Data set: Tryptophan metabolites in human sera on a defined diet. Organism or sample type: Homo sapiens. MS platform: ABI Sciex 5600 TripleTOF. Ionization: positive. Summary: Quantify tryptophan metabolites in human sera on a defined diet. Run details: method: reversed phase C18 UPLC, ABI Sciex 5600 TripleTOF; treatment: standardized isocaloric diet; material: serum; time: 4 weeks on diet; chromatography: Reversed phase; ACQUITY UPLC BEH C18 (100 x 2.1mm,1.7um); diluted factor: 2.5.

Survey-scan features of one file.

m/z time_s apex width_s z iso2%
224.226 826 3.4e2 21 - -
170.172 826 3.1e2 25 - -
398.275 826 2.8e2 18 - -
189.184 826 2.7e2 16 - -
128.119 826 2.6e2 21 - -
135.130 826 2.5e2 30 - -
151.163 826 2.5e2 21 - -
123.128 826 1.8e2 28 - -
186.169 828 8.2e2 11 - -
289.668 828 5.4e2 14 - -
169.140 828 4.1e2 11 - -
237.212 828 3.6e2 34 - -
415.372 830 8.9e2 7 - -
397.360 830 6.4e2 16 - -
255.262 833 8.3e2 7 - -
172.151 833 6.9e2 9 - -
414.841 833 5.3e2 14 - -
384.309 833 4.9e2 11 - -
359.370 833 4.6e2 14 - -
484.377 833 3.9e2 12 - -
364.331 833 3.6e2 21 - -
265.248 833 3.3e2 21 - -
405.317 833 2.7e2 37 - -
351.295 833 2.6e2 41 - -
170.137 833 1.4e2 16 - -
223.195 835 6.3e2 9 - -
345.322 835 5.7e2 23 - -
371.209 835 5.1e2 28 - -
341.274 835 4.6e2 23 - -
309.241 835 3.9e2 14 - -
343.173 835 3.4e2 28 - -
351.329 835 2.7e2 12 - -
471.687 835 2.7e2 9 - -
419.332 835 2.6e2 18 - -
336.171 835 2.1e2 11 - -
377.314 835 2.1e2 37 - -
167.051 835 1.4e2 46 - -
262.182 835 1.3e2 14 - -
335.261 837 9.3e2 11 - -
498.921 837 9.3e2 9 - -
240.127 837 6.2e2 14 - -
184.093 837 5.6e2 14 - -
313.312 837 3.8e2 9 - -
453.367 837 2.7e2 18 - -
499.059 837 2.4e2 21 - -
479.886 840 9.7e2 16 - -
379.258 840 9.4e2 9 - -
446.375 840 9.2e2 28 2 -
476.905 840 5.9e2 11 2 -
261.251 840 5.7e2 28 - -
456.674 840 3.1e2 11 - -
371.362 840 2.9e2 11 - -
487.332 840 2.5e2 23 - -
251.267 840 2.5e2 18 - -
487.424 840 1.8e2 25 - -
357.245 840 1.7e2 11 - -
350.299 840 1.1e2 21 - -
415.205 842 1.0e3 9 - -
327.294 842 1.0e3 9 - -
371.235 842 8.0e2 9 - -
419.369 842 7.8e2 18 - -
334.291 842 7.7e2 9 - -
467.358 842 5.7e2 14 - -
423.329 842 5.4e2 21 - -
249.213 842 5.1e2 25 - -
465.450 842 4.8e2 11 - -
441.997 842 4.3e2 11 - -
251.229 842 4.2e2 16 - -
463.403 842 4.2e2 14 - -
337.275 842 3.8e2 11 - -
306.316 842 3.6e2 16 - -
463.328 842 3.5e2 18 - -
155.122 842 2.6e2 16 - -
470.375 842 2.1e2 14 - -
189.169 842 1.7e2 46 - -
213.208 842 1.5e2 25 - -
126.972 842 1.4e2 30 - -
173.172 842 1.3e2 23 - -
171.119 842 1.3e2 41 - -
454.889 844 5.6e2 14 - -
407.440 844 4.1e2 21 - -
425.452 844 3.8e2 14 - -
253.245 844 3.8e2 23 - -
203.186 844 2.9e2 32 - -
448.340 844 2.8e2 9 - -
401.352 844 2.6e2 11 - -
380.300 844 2.4e2 21 - -
433.421 844 1.7e2 16 - -
440.679 844 1.4e2 11 - -
424.356 846 6.8e2 9 - -
477.341 846 6.3e2 14 - -
226.242 846 5.7e2 11 - -
490.700 846 4.1e2 18 - -
489.046 846 3.3e2 12 - -
459.309 849 4.3e2 18 1 -
277.212 851 6.2e2 11 - -
297.184 851 4.2e2 16 - -
487.395 853 7.8e2 48 - -
421.849 853 6.8e2 12 1 -
269.241 853 6.7e2 16 - -
476.021 853 5.1e2 14 - -
276.266 853 4.9e2 11 - -
365.276 853 4.8e2 16 - -
459.354 853 3.9e2 34 - -
491.037 853 3.6e2 14 - -
163.093 853 3.4e2 12 - -
413.836 853 3.3e2 11 - -
356.341 853 1.4e2 11 - -
355.326 853 1.2e2 32 - -
115.122 853 1.1e2 37 - -
461.349 856 1.0e3 11 - -
381.310 856 6.5e2 11 - -
293.244 856 6.5e2 23 - -
335.312 856 5.8e2 25 2 -
261.179 856 5.0e2 9 - -
439.321 856 4.9e2 16 - -
461.680 856 3.3e2 14 3 -
399.832 856 2.9e2 11 - -
395.375 856 2.8e2 11 - -
365.312 856 2.5e2 23 - -
391.820 856 2.0e2 9 - -
167.088 856 1.9e2 11 - -
395.327 856 1.7e2 21 - -
331.304 858 7.2e2 11 - -
490.404 858 6.3e2 14 - -
449.418 858 5.9e2 14 1 -
402.812 858 5.7e2 11 - -
340.342 858 4.0e2 14 - -
409.419 858 3.9e2 18 - -
481.337 858 3.8e2 14 - -
351.291 858 3.6e2 11 - -
363.299 858 3.2e2 41 - -
446.669 858 3.0e2 14 3 -
341.348 858 2.3e2 46 - -
343.831 858 2.0e2 11 - -
333.282 858 1.6e2 11 - -
455.392 860 9.0e2 11 - -
253.208 860 4.9e2 9 - -
492.430 860 4.2e2 9 - -
293.283 860 3.9e2 18 - -
431.989 860 2.7e2 9 - -
317.247 860 2.3e2 16 - -
271.223 860 2.1e2 14 - -
305.272 860 2.0e2 14 - -
475.396 863 7.5e2 11 - -
483.913 863 5.5e2 9 - -
462.357 865 7.5e2 9 1 -
290.179 865 2.9e2 18 - -
415.206 867 9.2e2 18 - -
472.890 867 7.4e2 18 - -
255.240 867 7.2e2 14 - -
172.151 867 6.8e2 14 - -
273.254 867 6.0e2 14 - -
422.353 867 3.1e2 30 - -
369.302 867 2.6e2 18 - -
453.887 867 2.5e2 9 - -
155.122 867 1.7e2 23 - -
273.201 867 1.6e2 37 - -
306.315 869 9.0e2 16 - -
394.278 869 7.9e2 18 - -
403.316 869 5.8e2 23 - -
461.898 869 2.9e2 18 - -
427.297 869 2.4e2 16 - -
417.314 869 1.6e2 14 - -
431.366 872 4.9e2 16 - -
305.283 872 4.7e2 60 - -
450.873 872 4.6e2 18 - -
464.878 872 3.6e2 21 - -
235.232 872 2.7e2 23 - -
273.290 872 2.5e2 12 - -
165.181 872 1.4e2 9 - -
163.165 872 1.3e2 23 - -
367.292 874 9.9e2 16 - -
407.293 874 9.8e2 7 - -
245.254 874 8.8e2 23 - -
336.270 874 8.7e2 16 - -
432.339 874 7.0e2 28 - -
442.360 874 6.7e2 14 2 -
453.853 874 5.0e2 16 2 -
338.307 874 5.0e2 23 - -
301.290 874 4.3e2 9 - -
337.277 874 4.2e2 7 - -
383.340 874 4.1e2 14 - -
225.210 874 4.0e2 9 - -
450.878 874 3.3e2 21 - -
318.284 874 3.1e2 12 - -
451.434 874 2.8e2 34 - -
384.372 874 2.2e2 41 - -
203.189 874 2.0e2 21 - -
194.138 874 1.5e2 9 - -
442.357 876 8.6e2 28 2 -
369.242 876 6.7e2 21 - -
357.321 876 6.1e2 11 - -
317.287 876 5.5e2 16 - -
377.315 876 5.3e2 18 - -
371.211 876 5.1e2 21 - -
371.149 876 5.1e2 11 - -
307.262 876 4.0e2 14 - -
443.363 876 3.7e2 28 - -
401.351 876 3.2e2 28 - -
